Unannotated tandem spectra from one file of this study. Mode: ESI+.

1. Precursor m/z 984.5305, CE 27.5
367.153;100%
336.135;57%
181.086;45%
205.086;36%
199.075;31%
427.176;29%
321.112;23%
305.115;18%
190.063;16%
304.109;12%
335.127;11%
166.062;10%
320.099;5%
305.084;4%

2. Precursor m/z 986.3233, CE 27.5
986.321;100%
334.107;82%
319.084;48%
452.149;24%
436.118;13%
318.076;11%
437.126;8%
290.082;8%
304.060;7%
137.060;6%
422.102;6%
408.120;5%
201.056;3%
305.081;3%

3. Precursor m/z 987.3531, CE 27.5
334.107;100%
987.354;71%
319.084;54%
318.076;11%
290.081;9%
304.060;8%
302.081;3%

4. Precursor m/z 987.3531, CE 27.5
334.107;100%
987.354;71%
319.084;54%
318.076;11%
290.081;9%
304.060;8%
302.081;3%

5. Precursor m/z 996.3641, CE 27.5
334.107;100%
996.363;74%
319.084;57%
318.076;12%
304.060;9%
290.081;9%
320.090;4%
302.081;3%

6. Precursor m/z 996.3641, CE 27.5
334.107;100%
996.363;74%
319.084;57%
318.076;12%
304.060;9%
290.081;9%
320.090;4%
302.081;3%

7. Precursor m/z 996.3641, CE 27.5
334.107;100%
996.363;74%
319.084;57%
318.076;12%
304.060;9%
290.081;9%
320.090;4%
302.081;3%

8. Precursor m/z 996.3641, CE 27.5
334.107;100%
996.363;74%
319.084;57%
318.076;12%
304.060;9%
290.081;9%
320.090;4%
302.081;3%

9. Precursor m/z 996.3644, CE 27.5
334.107;100%
319.084;58%
996.364;58%
318.076;14%
290.081;12%
304.060;10%
302.081;3%

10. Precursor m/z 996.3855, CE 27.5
367.154;100%
336.135;71%
181.086;64%
205.086;47%
199.075;33%
321.112;28%
427.175;27%
305.116;25%
190.062;18%
304.109;14%
166.062;12%
335.128;11%
322.107;8%
175.075;7%

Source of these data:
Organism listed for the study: Coptis chinensis
MS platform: Q Exactive
Project: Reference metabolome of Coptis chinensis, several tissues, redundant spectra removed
